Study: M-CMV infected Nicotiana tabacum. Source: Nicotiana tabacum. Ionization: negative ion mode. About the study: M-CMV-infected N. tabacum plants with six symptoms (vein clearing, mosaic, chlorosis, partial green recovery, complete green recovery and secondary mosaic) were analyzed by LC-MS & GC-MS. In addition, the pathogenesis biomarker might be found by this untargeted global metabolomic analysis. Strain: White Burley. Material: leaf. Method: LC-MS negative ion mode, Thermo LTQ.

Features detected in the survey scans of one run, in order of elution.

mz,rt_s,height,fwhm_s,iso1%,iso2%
856.2,130,1.5e3,2,-,-
414.3,130,1.5e3,3,-,-
940.3,130,1.4e3,2,-,-
646.7,130,1.4e3,4,-,-
263.2,130,1.1e3,5,-,-
479.2,130,9.0e2,2,-,-
509.3,130,8.8e2,3,-,-
879.5,130,7.7e2,4,-,-
478.3,130,7.3e2,3,-,-
301.8,131,4.1e3,2,28,-
258.2,131,2.5e3,2,-,-
438.3,131,2.0e3,3,-,-
454.2,131,1.4e3,2,-,-
321.3,131,1.3e3,3,-,-
646.4,131,1.1e3,4,-,-
677.4,131,1.1e3,2,-,-
643.5,131,9.8e2,3,-,-
220.2,131,8.7e2,4,-,-
412.2,131,4.3e3,2,28,-
295.1,131,1.6e3,3,-,-
434.3,131,1.6e3,2,31,-
642.3,131,1.0e3,3,-,-
405.3,131,8.2e2,2,-,-
433.4,131,7.3e2,3,-,-
407.1,132,5.7e3,2,19,-
429.2,132,2.9e3,2,-,-
633.4,132,1.7e3,1,45,-
249.1,132,1.5e3,6,-,-
445.3,132,1.3e3,4,41,-
396.4,132,1.2e3,2,-,-
286.3,132,9.2e2,4,-,-
241.1,132,5.3e3,3,28,-
251.1,132,2.4e3,2,-,-
451.1,132,1.8e3,3,-,-
386.3,132,1.4e3,2,-,-
335.2,132,7.6e2,6,-,-
406.4,132,7.4e2,2,-,-
245.0,133,4.2e3,2,-,-
423.1,133,2.6e3,2,-,-
457.3,133,1.2e3,2,-,-
383.2,133,1.0e3,3,40,-
377.1,134,8.0e2,3,-,-
247.0,134,3.3e3,2,-,-
411.2,134,1.7e3,2,-,-
449.3,134,9.7e2,2,-,-
357.1,134,7.9e2,4,-,-
260.2,135,8.5e2,3,-,-
288.9,135,5.6e3,2,-,-
389.3,136,1.8e3,4,-,-
239.0,136,1.2e3,3,-,-
472.4,136,8.1e2,3,-,-
307.2,136,6.0e3,2,15,-
263.1,136,4.0e3,2,27,27
417.3,136,2.1e3,3,-,-
236.8,136,1.8e3,14,-,-
251.0,136,1.6e3,3,-,-
222.3,137,1.6e3,3,-,-
367.4,137,4.9e3,2,-,-
390.0,137,3.8e3,2,-,-
407.3,137,2.7e3,2,-,-
429.5,137,2.2e3,2,-,-
363.3,137,2.0e3,3,-,-
431.2,137,1.5e3,2,34,-
430.4,137,1.4e3,2,-,-
350.2,137,1.3e3,4,-,-
406.1,137,1.0e3,2,-,-
414.1,137,1.0e3,3,-,-
218.0,138,3.8e3,2,-,-
160.2,138,1.5e3,14,-,-
329.2,138,9.1e2,6,-,-
268.1,138,8.6e2,6,-,-
409.2,138,7.5e2,6,-,-
336.1,138,3.4e3,2,-,-
388.4,138,1.7e3,3,-,-
386.3,138,1.7e3,4,-,-
421.1,138,1.4e3,3,-,-
387.3,138,9.7e2,5,-,-
745.0,138,7.9e2,6,-,-
385.2,139,1.8e3,3,-,-
196.0,139,1.0e3,2,-,-
321.3,139,9.7e2,2,-,-
455.2,139,5.7e3,1,22,7
343.2,139,1.1e3,2,-,-
292.0,139,8.0e2,7,-,-
132.1,140,4.0e3,14,-,-
215.1,140,3.3e3,2,16,-
592.2,140,2.6e3,3,44,-
393.2,140,1.6e3,2,28,-
513.3,140,1.3e3,16,-,-
335.5,140,1.0e3,4,-,-
549.7,140,8.6e2,2,48,-
424.3,140,8.6e2,5,-,-
333.2,140,8.4e2,2,-,-
289.2,140,3.7e3,2,-,-
265.1,140,1.8e3,2,-,-
361.1,140,1.6e3,2,-,-
359.2,140,1.3e3,6,-,-
785.3,140,1.2e3,1,-,-
447.2,140,7.7e2,21,-,-
417.3,141,2.3e3,2,36,-
323.0,141,1.0e3,2,-,-
272.2,141,9.5e2,5,-,-
479.3,141,7.4e2,2,48,-
349.2,141,1.9e3,2,-,-
605.4,141,8.2e2,6,-,-
376.2,142,9.6e2,2,-,-
358.4,142,8.0e2,4,-,-
526.1,142,3.0e3,2,21,-
458.4,142,1.5e3,3,-,-
416.2,142,7.6e2,1,-,-
430.9,143,1.3e3,4,-,-
429.4,143,1.1e3,4,-,-
350.2,144,4.1e3,2,-,-
390.1,144,3.2e3,2,-,-
277.1,144,1.5e3,5,-,-
391.1,144,1.5e3,2,40,-
419.3,144,1.4e3,3,-,-
371.2,144,1.1e3,2,-,-
430.2,144,9.3e2,6,-,-
207.0,144,2.1e3,20,-,-
323.0,144,2.1e3,2,-,-
385.3,144,1.1e3,5,-,-
322.2,144,8.8e2,2,-,-
254.5,145,3.6e3,37,-,-
321.1,145,1.5e3,2,-,-
362.0,145,7.3e2,3,-,-
383.2,145,8.7e2,2,-,-
377.2,146,7.3e2,10,-,-
486.2,146,2.7e3,2,49,-
441.3,146,1.8e3,2,-,-
458.4,146,1.1e3,2,-,-
563.3,146,9.5e2,7,-,-
399.2,146,9.1e2,2,-,-
400.2,146,7.4e2,6,-,-
433.1,147,2.1e3,2,-,-
281.1,147,1.4e3,5,-,-
222.7,147,2.1e3,4,-,-
421.2,148,5.1e3,1,32,-
263.1,148,9.3e2,5,-,-
363.3,148,7.5e2,3,-,-
254.2,148,3.2e3,4,-,-
306.2,148,8.7e2,3,-,-
393.2,148,7.5e2,6,-,-
344.1,148,7.4e2,3,-,-
509.1,149,2.8e3,1,-,-
515.2,149,1.7e3,2,42,-
361.2,149,1.2e3,4,-,-
235.1,149,1.2e3,3,-,-
244.3,149,1.1e3,2,-,-
533.1,149,9.4e2,3,48,-
514.5,149,9.4e2,3,-,-
372.4,149,8.4e2,5,-,-
375.3,149,7.8e2,2,-,-
349.0,150,4.1e3,2,-,-
527.1,150,1.3e3,4,-,-
537.1,150,8.7e2,4,-,-
417.4,150,2.4e3,2,-,-
236.4,150,1.4e3,3,-,-
373.2,150,1.2e3,4,-,-
418.4,150,1.1e3,3,-,-
219.1,151,2.4e3,2,-,-
96.1,151,1.8e3,8,-,-
206.2,151,1.3e3,6,-,-
528.2,151,8.8e2,3,-,-
174.1,151,8.4e2,6,-,-
529.2,151,7.6e2,2,-,-
521.3,151,1.6e3,2,45,-
423.3,152,1.4e3,2,-,-
356.2,152,1.1e3,4,-,-
322.1,152,1.1e3,2,-,-
425.2,152,8.3e2,7,-,-
560.3,152,8.3e2,4,-,-
250.5,153,1.4e3,5,-,-
279.1,153,1.3e3,6,-,-
504.3,153,9.4e2,4,43,-
314.3,153,7.8e2,5,-,-
344.2,153,4.5e3,2,21,7
512.8,153,9.2e2,4,-,-
202.1,153,7.4e2,20,-,-
261.1,154,1.1e3,5,-,-
361.1,154,3.7e3,2,20,-
106.3,154,2.6e3,16,-,-
714.4,154,1.9e3,2,-,-
433.3,154,1.6e3,2,41,-
320.2,154,1.2e3,2,-,-
232.2,154,9.4e2,8,-,-
503.1,154,9.0e2,2,-,-
327.0,154,7.5e2,11,-,-
178.3,155,2.4e3,16,-,-
357.3,155,2.3e3,2,37,-
365.3,155,2.1e3,1,-,-
285.1,155,1.5e3,3,-,-
713.6,155,8.3e2,2,-,-
499.3,156,3.2e3,2,28,-
403.2,156,1.0e3,4,-,-
404.2,156,9.8e2,3,-,-
233.0,156,9.7e2,4,-,-
419.3,156,9.4e2,2,-,-
220.1,156,9.0e2,8,-,-
340.2,156,8.1e2,2,-,-
405.1,157,2.2e3,2,33,-
743.4,157,9.3e2,5,-,-
214.2,158,3.4e3,3,-,-
215.1,158,2.5e3,3,-,-
212.1,158,1.3e3,3,-,-
275.9,158,1.1e3,2,-,-
280.8,158,8.8e2,11,-,-
553.1,158,8.4e2,1,-,-
400.4,158,8.4e2,4,-,-
371.1,158,4.4e3,2,21,-
351.2,158,1.9e3,2,32,-
342.2,158,1.3e3,2,-,-
263.0,158,8.6e2,4,-,-
429.2,159,9.6e2,4,-,-
354.8,159,4.8e3,1,-,-
463.3,159,3.3e3,2,25,-
310.9,159,2.4e3,2,25,-
190.2,159,1.7e3,16,-,-
337.2,159,8.1e2,7,-,-
435.3,160,1.6e3,4,-,-
370.2,160,1.5e3,2,-,-
237.1,160,8.6e2,2,-,-
286.3,160,1.1e3,2,-,-
365.2,160,3.6e3,2,28,-
225.0,160,2.3e3,3,-,-
340.2,160,7.6e2,3,-,-
467.2,161,2.7e3,2,-,-
287.0,161,1.3e3,2,-,-
613.6,161,7.5e2,4,-,-
335.2,161,7.5e2,11,-,-
275.1,161,6.2e3,2,16,-
127.0,161,4.6e3,4,-,-
431.2,161,2.6e3,2,26,-
229.0,161,1.8e3,12,-,-
417.2,161,1.4e3,2,-,-
313.1,161,7.5e2,5,-,-
465.3,162,1.5e3,2,-,-
407.2,162,1.5e3,3,30,-
338.0,162,1.4e3,2,-,-
488.4,162,1.3e3,3,-,-
437.0,162,1.2e3,1,43,-
385.1,162,1.1e3,6,-,-
433.3,162,1.0e3,2,-,-
358.3,162,9.4e2,3,-,-
235.1,162,3.7e3,2,-,-
357.1,162,1.4e3,2,-,-
628.1,162,1.3e3,2,35,-
218.1,162,1.2e3,3,-,-
421.3,162,8.8e2,3,-,-
271.2,163,3.4e3,2,26,-
305.0,163,2.8e3,2,32,-
415.2,163,2.2e3,2,29,-
619.0,163,1.5e3,3,32,-
458.4,163,1.4e3,2,-,-
296.7,163,7.7e2,6,-,-
481.2,164,5.4e3,7,31,15
222.2,164,1.4e3,7,-,-
345.2,164,1.2e3,5,-,-
480.5,164,1.0e3,3,-,-
418.4,164,9.0e2,3,-,-
514.3,164,8.6e2,5,-,-
359.1,164,7.9e2,5,-,-
367.2,165,2.2e3,7,-,-
236.2,165,1.6e3,2,-,-
228.1,165,9.8e2,7,-,-
317.3,165,8.9e2,10,-,-
316.3,165,8.2e2,7,-,-
175.0,165,6.4e3,2,-,-
236.7,165,2.2e3,20,-,-
769.4,165,1.4e3,2,29,-
471.1,165,1.4e3,3,-,-
244.2,165,8.0e2,5,-,-
517.2,165,7.4e2,9,-,-
351.2,166,2.4e3,2,-,-
683.1,166,5.0e3,2,43,23
347.1,166,1.2e3,3,-,-
535.2,166,1.1e3,7,-,-
521.3,166,9.2e2,3,-,-
348.2,166,7.9e2,3,-,-
494.3,167,3.0e3,2,40,-
510.4,167,1.1e3,2,-,-
303.1,167,1.1e3,1,-,-
586.5,167,8.9e2,6,-,-
533.2,167,7.4e2,5,-,-
449.2,167,2.7e3,7,-,-
441.2,167,1.6e3,2,-,-
400.2,167,7.4e2,8,-,-
189.1,168,1.7e3,17,-,-
549.3,168,1.4e3,2,42,25
442.3,168,9.6e2,2,-,-
156.1,168,8.9e2,29,-,-
425.3,168,1.4e3,3,-,-
387.2,168,9.8e2,4,-,-
411.5,168,8.2e2,4,-,-
698.1,169,2.4e3,2,-,-
417.1,169,1.3e3,4,-,-
370.3,169,1.3e3,2,-,-
514.9,169,9.8e2,4,39,-
329.1,170,1.5e3,2,-,-
846.3,170,9.5e2,3,-,-
415.3,170,8.3e2,2,-,-
538.1,170,7.4e2,4,-,-
453.3,170,2.5e3,4,28,-
401.2,170,1.4e3,2,-,-
767.1,170,9.9e2,1,33,-
267.1,170,7.5e2,12,-,-
106.3,171,2.2e3,5,-,-
265.0,171,1.8e3,2,-,-
250.3,171,1.3e3,4,-,-
202.2,171,1.3e3,4,-,-
507.3,171,1.0e3,2,-,-
639.5,171,7.8e2,2,-,-
395.1,171,2.0e3,2,26,-
389.2,171,1.5e3,3,-,-
228.3,171,1.4e3,6,-,-
247.1,172,3.3e3,2,20,-
86.2,172,2.2e3,24,-,-
263.1,172,2.2e3,2,-,-
303.1,172,2.0e3,2,34,-
373.0,172,1.2e3,6,-,-
273.1,172,1.2e3,2,-,-
313.2,172,9.3e2,8,-,-
594.1,172,9.1e2,5,-,-
264.1,172,7.6e2,1,-,-
807.2,172,1.9e3,2,38,-
479.3,172,1.3e3,2,-,-
239.0,172,9.8e2,6,-,-
670.3,172,8.3e2,2,-,-
374.3,172,7.7e2,3,-,-
498.8,173,1.2e3,5,-,-
96.0,173,1.1e3,5,-,-
413.1,173,1.5e3,4,-,-
386.4,173,1.0e3,6,-,-
305.1,173,1.0e3,2,-,-
469.3,173,1.0e3,2,-,-
361.3,173,8.8e2,7,-,-
334.1,173,8.7e2,3,-,-
430.4,174,1.2e3,2,-,-
388.3,174,1.0e3,6,-,-
414.3,174,1.0e3,6,-,-
371.2,174,8.0e2,9,-,-
593.3,174,7.4e2,7,-,-
299.2,174,1.5e3,3,-,-
318.6,174,1.1e3,11,-,-
231.1,174,9.1e2,2,-,-
230.1,174,9.0e2,6,-,-
372.3,174,7.5e2,5,-,-
229.0,175,3.2e3,3,-,-
236.2,175,1.1e3,2,-,-
392.4,175,7.5e2,9,-,-
379.2,175,2.5e3,2,41,-
585.6,175,1.6e3,2,-,-
300.2,175,1.5e3,4,-,-
641.4,175,1.4e3,3,-,-
333.2,175,1.1e3,4,-,-
436.3,175,8.3e2,5,-,-
320.0,175,8.2e2,4,-,-
319.4,175,7.4e2,9,-,-
387.2,176,5.5e3,3,-,-
493.3,176,4.5e3,1,20,-
415.3,176,2.9e3,1,-,-
841.1,176,2.5e3,2,63,-
258.3,176,2.2e3,3,-,-
839.0,176,1.9e3,3,-,-
233.3,176,1.6e3,3,-,-
462.4,176,1.3e3,3,-,-
305.2,176,9.7e2,4,-,-
288.1,176,7.9e2,3,-,-
622.3,176,4.9e3,2,32,-
260.9,176,4.9e3,2,-,-
437.1,176,4.8e3,2,16,-
293.2,176,4.8e3,2,24,-
821.0,176,4.7e3,2,36,-
245.9,176,4.1e3,2,-,-
819.0,176,3.8e3,2,58,-
636.3,176,3.4e3,2,50,-
602.3,176,3.3e3,2,-,-
243.2,176,3.3e3,3,-,-
245.0,176,3.2e3,2,-,-
634.3,176,3.1e3,2,50,-
823.0,176,3.0e3,2,48,-
451.0,176,2.6e3,2,-,-
363.3,176,2.1e3,3,-,-
638.3,176,1.7e3,2,-,-
453.2,176,1.7e3,3,-,-
385.2,176,1.6e3,3,-,-
435.3,176,1.5e3,3,-,-
238.2,176,1.4e3,4,-,-
359.3,176,1.3e3,3,-,-
454.1,176,1.2e3,2,-,-
349.5,176,1.1e3,3,-,-
384.2,176,1.1e3,3,-,-
538.2,176,1.1e3,3,-,-
658.1,176,1.0e3,2,-,-
466.7,176,7.6e2,5,-,-
786.0,176,7.4e2,4,-,-
421.2,176,7.1e3,2,32,29
259.2,176,4.7e3,3,-,-
467.3,176,4.5e3,3,-,-
284.2,176,4.2e3,3,29,-
